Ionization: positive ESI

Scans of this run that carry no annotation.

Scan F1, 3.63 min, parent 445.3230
Very strong (> 50 %)	91.0589 93.0739 105.0746 119.0887 131.0903 143.0916 145.1054 155.0888
Strong (20–50 %)	77.0423 117.0747 133.1042 157.1073 169.1075 197.1396

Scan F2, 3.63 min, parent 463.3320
Very strong (> 50 %)	91.0590 95.0897 105.0733 131.0912 145.1068 169.1068 171.1219 183.1241
Strong (20–50 %)	93.0750 117.0738 141.0728 143.0896 157.1090 159.1233

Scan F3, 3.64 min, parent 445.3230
Very strong (> 50 %)	91.0589 93.0737 95.0899 105.0742 107.0912 119.0909 131.0927 133.1066 143.0907 145.1066 155.0914 171.1220 183.1231 195.1256

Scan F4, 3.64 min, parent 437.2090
Very strong (> 50 %)	146.0660 437.2034
Medium (5–20 %)	69.0488 105.0705 107.0502 128.0544 130.0736 159.0680 178.1202 192.0589 216.1058 290.0779 294.0799 311.0982

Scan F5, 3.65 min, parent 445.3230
Very strong (> 50 %)	91.0586 105.0750 119.0905 129.0751 133.1045 157.1059 169.1101
Strong (20–50 %)	79.0579 107.0903 117.0743 131.0909 145.1069 171.1239 197.1394

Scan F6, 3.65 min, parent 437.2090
Very strong (> 50 %)	437.2057
Strong (20–50 %)	146.0643
Medium (5–20 %)	96.0768 125.0306 130.0717 131.0755 133.1120 147.0698 158.0662 282.7205 303.1129 396.2502
Weak (≤ 5 %)	150.1405 209.1437

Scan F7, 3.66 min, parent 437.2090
Very strong (> 50 %)	437.2043
Medium (5–20 %)	140.0511 146.0628 208.0220 303.1314 315.0196 378.2318
Weak (≤ 5 %)	109.1095 130.0731 144.0917 171.9936 183.1521 210.1798 246.0996

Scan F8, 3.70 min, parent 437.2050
Very strong (> 50 %)	437.2021
Medium (5–20 %)	146.0648 303.1275 304.1323
Weak (≤ 5 %)	153.9843 158.0612 226.2514 246.9877 247.0984 252.9891 255.2646 273.1088 302.9119 382.2566

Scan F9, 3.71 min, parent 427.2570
Very strong (> 50 %)	259.1015 427.2556
Strong (20–50 %)	163.0797 175.1633 208.1319 219.1102 261.1445 315.1949 330.8346 350.8329 363.1121
Medium (5–20 %)	95.0897 122.0324 301.2052

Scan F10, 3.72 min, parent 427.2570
Very strong (> 50 %)	259.1019 427.2610
Strong (20–50 %)	391.0851
Medium (5–20 %)	91.0600 95.0892 105.0736 119.0898 135.0509 189.1272 229.0324 322.0652 366.3504 367.8194 409.2406

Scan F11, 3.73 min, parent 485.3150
Very strong (> 50 %)	91.0573 154.0812 163.9916 289.9187 326.9149
Strong (20–50 %)	179.0844 182.1543 198.1323 294.1312 365.9433 368.9361 424.0172 426.0061 426.0679

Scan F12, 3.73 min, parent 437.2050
Very strong (> 50 %)	83.0823 105.0733 120.0450 145.1078 146.0645 175.0462 182.0538 216.8437 243.1210 247.0361 247.1006 260.1917 362.0955 376.2997
